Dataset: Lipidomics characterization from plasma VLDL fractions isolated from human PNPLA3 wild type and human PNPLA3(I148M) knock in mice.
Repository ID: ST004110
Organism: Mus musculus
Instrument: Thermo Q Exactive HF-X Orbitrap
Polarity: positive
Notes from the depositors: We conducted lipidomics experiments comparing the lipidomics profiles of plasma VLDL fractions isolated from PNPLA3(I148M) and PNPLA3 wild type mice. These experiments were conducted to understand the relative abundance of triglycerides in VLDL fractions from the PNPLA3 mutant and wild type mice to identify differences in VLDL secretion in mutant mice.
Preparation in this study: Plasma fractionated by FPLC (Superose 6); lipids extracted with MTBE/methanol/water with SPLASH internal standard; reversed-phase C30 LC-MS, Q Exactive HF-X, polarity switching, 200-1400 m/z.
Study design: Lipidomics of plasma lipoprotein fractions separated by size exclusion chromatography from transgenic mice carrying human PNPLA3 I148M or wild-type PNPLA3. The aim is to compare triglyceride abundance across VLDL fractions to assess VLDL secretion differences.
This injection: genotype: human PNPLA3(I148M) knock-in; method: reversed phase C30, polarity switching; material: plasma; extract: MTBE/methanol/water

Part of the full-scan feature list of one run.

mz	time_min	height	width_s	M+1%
747.683	7.18	2.8e5	46	-
760.667	7.19	2.4e5	47	-
487.361	7.22	1.1e5	115	-
665.597	7.25	3.3e5	70	-
392.373	7.25	1.4e5	8	-
407.334	7.25	1.4e5	131	-
720.653	7.25	1.3e5	40	-
786.686	7.25	1.2e5	92	-
759.673	7.27	1.7e5	47	-
701.691	7.27	1.2e5	36	-
256.087	7.28	1.7e5	10	-
719.650	7.30	4.1e5	44	-
760.697	7.30	1.4e5	13	-
722.589	7.31	3.5e5	112	-
256.227	7.31	1.2e5	114	-
266.197	7.31	1.1e5	75	-
683.609	7.33	4.1e5	44	55
739.574	7.33	3.7e5	46	54
478.411	7.33	1.2e5	119	-
716.630	7.37	1.9e5	43	-
353.303	7.37	1.4e5	6	-
746.677	7.39	4.5e5	47	-
680.638	7.39	1.8e5	26	-
875.757	7.39	1.5e5	73	64
701.548	7.39	1.1e5	4	-
702.214	7.40	4.5e5	7	61
707.169	7.40	1.1e5	5	-
770.718	7.42	1.2e5	30	-
269.210	7.42	1.1e5	80	-
228.146	7.42	1.1e5	23	-
679.635	7.43	3.2e5	44	-
725.688	7.43	3.0e5	38	39
769.714	7.46	1.7e5	42	-
409.312	7.47	2.3e5	130	-
339.139	7.47	1.2e5	82	-
393.298	7.47	1.0e5	16	-
420.368	7.49	1.8e5	115	-
700.607	7.58	5.3e5	44	-
455.296	7.58	1.0e5	75	-
701.691	7.61	1.1e5	42	-
761.694	7.65	1.9e5	39	63
437.361	7.65	1.8e5	73	-
666.602	7.65	1.7e5	15	-
323.219	7.65	1.1e5	34	-
309.167	7.67	1.2e5	286	-
726.692	7.67	1.2e5	21	-
492.403	7.68	2.2e5	22	-
227.212	7.68	1.1e5	146	-
211.093	7.71	1.0e5	191	-
470.421	7.77	2.8e5	14	-
726.611	7.77	1.7e5	112	-
419.315	7.80	1.7e5	58	-
297.167	7.80	1.1e5	66	-
438.058	7.84	1.9e5	7	-
436.062	7.86	3.3e5	7	-
423.345	7.86	2.1e5	149	-
266.173	7.87	1.5e5	180	-
256.087	7.99	1.3e5	27	-
476.307	8.03	1.2e5	350	-
339.345	8.11	4.0e5	148	-
381.340	8.12	1.1e5	52	-
361.327	8.14	1.4e5	65	-
211.169	8.26	1.1e5	33	-
312.326	8.29	4.9e5	7	19
360.324	8.29	4.8e5	110	-
675.677	8.29	1.0e5	48	69
441.298	8.30	2.2e5	62	48
404.331	8.30	1.2e5	104	-
277.069	8.34	1.7e5	42	-
225.065	8.36	1.2e5	12	-
751.633	8.39	3.4e5	19	49
339.139	8.39	1.2e5	45	-
223.070	8.40	2.8e5	11	-
709.682	8.42	1.6e5	24	-
429.319	8.51	1.0e5	55	-
361.327	8.52	1.4e5	31	-
240.181	8.57	1.0e5	81	-
778.232	8.58	2.1e5	8	40
776.233	8.59	2.9e5	8	-
777.234	8.61	2.4e5	8	-
781.188	8.61	1.0e5	5	-
227.101	8.64	1.1e5	112	-
265.091	8.65	1.1e5	22	-
747.566	8.74	1.3e5	36	-
755.561	8.83	1.1e5	5	-
225.196	8.96	1.1e5	89	-
204.134	9.07	1.0e5	101	-
356.909	9.16	1.3e5	175	-
339.214	9.17	1.0e5	93	-
207.085	9.33	1.5e5	301	-
512.504	9.42	1.7e5	39	-
516.426	9.47	1.0e5	4	-
293.209	9.54	1.0e5	150	-
313.162	9.55	1.1e5	195	-
447.345	9.57	1.6e5	89	-
378.321	9.58	1.0e5	19	-
626.216	9.61	1.3e5	6	-
340.358	9.64	3.1e5	7	-
466.535	9.67	4.8e5	7	38
786.633	9.67	2.6e5	10	46
854.555	9.73	1.0e5	5	-
850.252	9.83	2.3e5	7	78
546.489	9.86	1.1e5	71	-
854.555	9.94	1.4e5	26	52
268.102	9.95	1.1e5	111	-
395.350	10.01	4.0e5	95	-
322.253	10.04	1.8e5	19	-
293.270	10.09	1.0e5	128	-
786.633	10.13	3.2e5	11	51
317.157	10.16	1.4e5	218	-
256.087	10.16	1.0e5	42	-
745.657	10.23	4.2e5	48	-
674.620	10.23	3.5e5	42	-
746.659	10.28	2.0e5	39	-
639.583	10.32	1.8e5	34	-
287.183	10.32	1.1e5	44	-
487.361	10.34	1.0e5	133	-
675.624	10.35	2.0e5	29	-
638.628	10.37	2.5e5	42	26
660.609	10.37	2.4e5	36	-
378.321	10.40	1.1e5	35	-
279.106	10.41	1.3e5	272	-
335.256	10.47	1.1e5	13	-
271.177	10.48	1.1e5	78	-
322.253	10.50	3.3e5	6	-
681.583	10.50	2.1e5	44	-
780.555	10.50	1.2e5	7	-
528.499	10.51	1.1e5	35	-
800.592	10.54	1.2e5	8	-
531.408	10.59	2.9e5	7	32
804.555	10.59	2.3e5	14	54
553.390	10.60	1.7e5	10	-
332.331	10.62	1.0e5	9	-
854.570	10.65	1.2e5	6	-
211.169	10.72	1.0e5	10	-
706.594	10.73	1.5e5	42	-
806.555	10.75	3.7e5	22	54
663.640	10.76	1.5e5	42	-
266.148	10.78	1.2e5	282	-
874.558	10.81	1.5e5	10	-
335.255	10.81	1.1e5	46	-
353.155	10.82	1.4e5	239	-
684.613	10.84	3.4e5	44	-
211.093	10.93	1.1e5	48	-
705.591	10.94	3.3e5	39	-
494.476	10.94	2.4e5	205	-
240.171	10.94	1.1e5	105	-
429.319	10.97	1.1e5	105	-
780.555	10.98	3.6e5	11	39
830.570	11.00	3.7e5	11	58
800.592	11.00	1.7e5	10	-
432.238	11.00	1.0e5	62	-
700.235	11.06	1.4e5	6	66
254.169	11.06	1.1e5	8	-
730.538	11.07	1.4e5	11	-
924.271	11.09	1.7e5	6	92
338.217	11.15	1.1e5	297	-
671.609	11.21	1.2e5	25	-
201.160	11.25	1.3e5	153	-
689.560	11.27	2.3e5	11	55
804.556	11.28	1.1e5	9	-
239.080	11.28	1.1e5	49	-
792.555	11.29	1.1e5	5	-
294.939	11.31	1.2e5	342	-
335.219	11.34	1.2e5	65	-
241.070	11.35	1.1e5	132	-
204.160	11.38	1.3e5	282	-
421.352	11.38	1.1e5	264	-
369.298	11.46	1.5e5	171	-
409.372	11.47	1.0e5	40	-
364.306	11.49	1.1e5	60	-
429.319	11.50	1.1e5	44	-
540.536	11.52	2.0e5	29	-
339.139	11.52	1.4e5	151	-
245.172	11.55	1.7e5	184	-
254.161	11.55	1.3e5	345	-
327.202	11.55	1.1e5	31	-
323.183	11.57	1.4e5	87	-
487.361	11.57	1.2e5	87	-
266.139	11.57	1.2e5	298	-
287.183	11.57	1.1e5	68	-
283.188	11.60	1.3e5	261	-
335.255	11.60	1.1e5	34	-
496.385	11.60	1.1e5	46	-
203.150	11.62	1.2e5	322	-
271.188	11.62	1.0e5	109	-
255.106	11.63	4.7e5	215	-
293.209	11.63	1.0e5	58	-
542.427	11.66	1.2e5	304	-
216.146	11.66	1.2e5	257	-
768.554	11.69	1.0e5	8	-
235.191	11.71	1.0e5	77	-
405.126	11.74	1.4e5	148	-
508.582	11.74	1.2e5	9	-
249.146	11.74	1.0e5	125	-
760.667	11.75	1.4e5	103	-
251.223	11.75	1.3e5	272	-
331.031	11.77	1.1e5	35	-
432.238	11.77	1.1e5	42	-
517.257	11.78	1.2e5	285	-
307.188	11.78	1.0e5	47	-
393.339	11.81	3.3e5	4	-
339.214	11.82	1.2e5	120	-
226.099	11.85	1.3e5	248	-
227.187	11.91	2.1e5	203	-
307.249	11.91	1.1e5	69	-
744.554	11.93	2.8e5	11	-
227.101	11.93	1.1e5	153	-
277.202	11.94	1.1e5	90	-
229.166	11.96	2.1e5	165	-
378.321	11.96	1.5e5	48	-
210.160	11.96	1.4e5	187	-
745.557	11.97	1.3e5	11	-
295.249	11.97	1.3e5	137	-
226.012	11.99	1.2e5	50	-
757.558	12.00	3.3e5	12	37
409.372	12.00	1.0e5	8	-
293.209	12.02	1.4e5	6	-
673.529	12.02	1.0e5	15	-
744.701	12.03	3.2e5	16	-
685.694	12.03	1.8e5	14	-
847.604	12.03	1.5e5	8	-
577.567	12.03	1.4e5	37	-
309.203	12.03	1.3e5	345	-
570.548	12.03	1.2e5	4	-
295.213	12.03	1.2e5	46	-
270.156	12.03	1.2e5	8	-
331.032	12.03	1.0e5	10	-
224.150	12.05	1.4e5	261	-
267.193	12.05	1.1e5	131	-
731.688	12.06	3.0e5	23	38
457.277	12.06	1.6e5	153	-
385.293	12.06	1.5e5	58	-
225.196	12.06	1.1e5	7	-
241.096	12.06	1.0e5	11	-
758.678	12.07	3.0e5	24	-
213.098	12.07	1.5e5	146	-
263.125	12.09	2.2e5	378	-
290.234	12.09	1.7e5	116	-
231.120	12.09	1.4e5	186	-
455.377	12.09	1.4e5	140	-
512.301	12.09	1.3e5	68	-
260.135	12.09	1.3e5	201	-
239.080	12.09	1.2e5	35	-
209.165	12.09	1.2e5	346	-
727.673	12.09	1.2e5	10	-
496.385	12.09	1.1e5	8	-
508.582	12.10	3.4e5	8	48
249.171	12.10	1.3e5	265	-
384.326	12.10	1.2e5	21	-
307.249	12.10	1.1e5	3	-
263.187	12.10	1.0e5	41	-
309.131	12.12	1.3e5	127	-
257.136	12.13	1.6e5	114	-
257.172	12.13	1.6e5	212	-
323.219	12.13	1.5e5	99	-
255.145	12.13	1.2e5	332	-
289.162	12.15	1.5e5	128	-
313.162	12.15	1.2e5	97	-
335.219	12.15	1.0e5	21	-
339.052	12.15	1.0e5	11	-
308.243	12.16	1.7e5	171	-
547.400	12.16	1.7e5	6	-
265.003	12.16	1.5e5	475	-
252.145	12.16	1.4e5	355	-
287.147	12.16	1.3e5	206	-
228.146	12.16	1.2e5	132	-
267.157	12.18	1.7e5	108	-
269.161	12.18	1.6e5	155	-
778.752	12.18	1.5e5	8	-
414.270	12.18	1.3e5	9	-
222.135	12.19	1.5e5	140	-
207.149	12.19	1.2e5	8	-
293.270	12.19	1.2e5	112	-
343.224	12.19	1.1e5	30	-
798.720	12.21	3.5e5	25	76
700.636	12.21	2.6e5	27	-
815.716	12.21	2.1e5	29	-
663.640	12.21	1.8e5	28	-
724.705	12.21	1.8e5	10	-
723.708	12.21	1.7e5	24	-
294.155	12.21	1.7e5	162	-
787.710	12.21	1.5e5	26	-
265.202	12.21	1.4e5	151	-
313.117	12.21	1.3e5	6	-
769.693	12.22	4.8e5	22	-
709.692	12.22	4.8e5	22	-
771.696	12.22	3.1e5	15	-
746.698	12.22	3.0e5	27	-
422.762	12.22	2.4e5	7	-
297.122	12.22	2.2e5	119	-
423.345	12.22	2.2e5	30	-
201.889	12.22	2.2e5	11	-
858.586	12.22	2.1e5	16	-
291.254	12.22	1.5e5	110	-
647.646	12.22	1.5e5	15	-
266.173	12.22	1.2e5	106	-
201.638	12.24	3.9e5	10	-
750.723	12.24	2.3e5	23	-
219.145	12.24	2.2e5	313	-
344.176	12.24	2.0e5	58	-
244.140	12.24	1.6e5	44	-
855.741	12.24	1.4e5	6	-
270.156	12.24	1.2e5	6	-
266.197	12.24	1.2e5	198	-
258.156	12.24	1.2e5	384	-
753.720	12.25	4.5e5	25	55
360.324	12.25	3.7e5	10	-
201.644	12.25	3.0e5	12	-
226.951	12.25	2.5e5	145	-
725.557	12.25	2.3e5	5	-
235.130	12.25	2.2e5	295	-
283.187	12.25	1.5e5	5	-
240.108	12.25	1.4e5	9	-
225.165	12.25	1.4e5	4	-
681.580	12.26	5.1e5	11	48
755.556	12.26	4.4e5	7	-
237.096	12.26	3.4e5	14	-
257.161	12.26	1.9e5	60	-
265.239	12.26	1.8e5	117	-
323.145	12.26	1.6e5	51	-
201.894	12.26	1.5e5	10	-
395.350	12.28	4.8e5	13	-
251.111	12.28	4.3e5	14	-
546.488	12.28	3.5e5	8	-
706.539	12.28	2.9e5	7	-
854.568	12.28	2.4e5	5	-
331.112	12.28	2.3e5	42	-
268.102	12.28	2.3e5	14	-
749.724	12.28	2.0e5	18	-
375.389	12.28	2.0e5	5	-
415.303	12.28	1.8e5	157	-
311.183	12.28	1.8e5	96	-
337.234	12.28	1.6e5	25	-
421.352	12.28	1.6e5	47	-
512.301	12.28	1.5e5	22	-
248.124	12.28	1.5e5	261	-
289.162	12.28	1.4e5	6	-
293.172	12.28	1.4e5	157	-
318.300	12.28	1.3e5	7	-
267.193	12.28	1.3e5	6	-
240.115	12.29	5.0e5	13	-
388.800	12.29	3.6e5	8	-
393.422	12.29	3.3e5	5	-
669.621	12.29	2.6e5	29	-
306.272	12.29	2.4e5	329	-
350.266	12.29	2.4e5	26	-
241.070	12.29	2.1e5	12	-
665.603	12.29	1.8e5	12	-
409.313	12.31	5.3e5	12	-
339.139	12.31	4.7e5	13	-
353.154	12.31	4.4e5	11	-
517.257	12.31	3.1e5	16	-
265.091	12.31	3.1e5	12	-
710.696	12.31	2.3e5	17	-
210.179	12.31	2.0e5	58	-
279.181	12.31	1.8e5	59	-
246.243	12.31	1.8e5	53	-
295.224	12.31	1.4e5	182	-
255.075	12.31	1.4e5	158	-
295.213	12.31	1.3e5	23	-
755.678	12.32	3.2e5	29	71
720.637	12.32	2.9e5	5	-
224.841	12.32	2.9e5	15	-
311.144	12.32	2.2e5	10	-
309.228	12.32	1.9e5	135	-
213.171	12.32	1.9e5	55	-
269.197	12.32	1.7e5	58	-
265.202	12.32	1.7e5	31	-
201.160	12.32	1.4e5	57	-
293.209	12.32	1.2e5	11	-
309.167	12.32	1.2e5	10	-
283.080	12.34	5.1e5	12	-
269.065	12.34	4.6e5	14	-
556.531	12.34	3.0e5	17	-
839.793	12.34	2.2e5	23	-
244.166	12.34	2.2e5	63	-
203.150	12.34	2.0e5	24	-
437.193	12.34	1.7e5	14	-
364.305	12.34	1.5e5	9	-
533.541	12.34	1.3e5	37	-
829.619	12.34	1.2e5	6	-
759.669	12.35	5.2e5	9	62
279.106	12.35	3.5e5	11	-
223.070	12.35	3.4e5	14	-
381.149	12.35	2.6e5	13	-
386.378	12.35	2.6e5	5	-
266.147	12.35	2.2e5	15	-
276.107	12.35	2.2e5	43	-
551.241	12.35	2.2e5	13	-
272.155	12.35	2.1e5	48	-
282.117	12.35	2.0e5	14	-
283.224	12.35	2.0e5	401	-
736.636	12.35	2.0e5	8	-
567.492	12.35	1.7e5	73	-
214.050	12.35	1.7e5	26	-
822.600	12.35	1.5e5	4	-
367.171	12.35	1.5e5	12	-
338.217	12.35	1.4e5	6	-
228.117	12.35	1.4e5	56	-
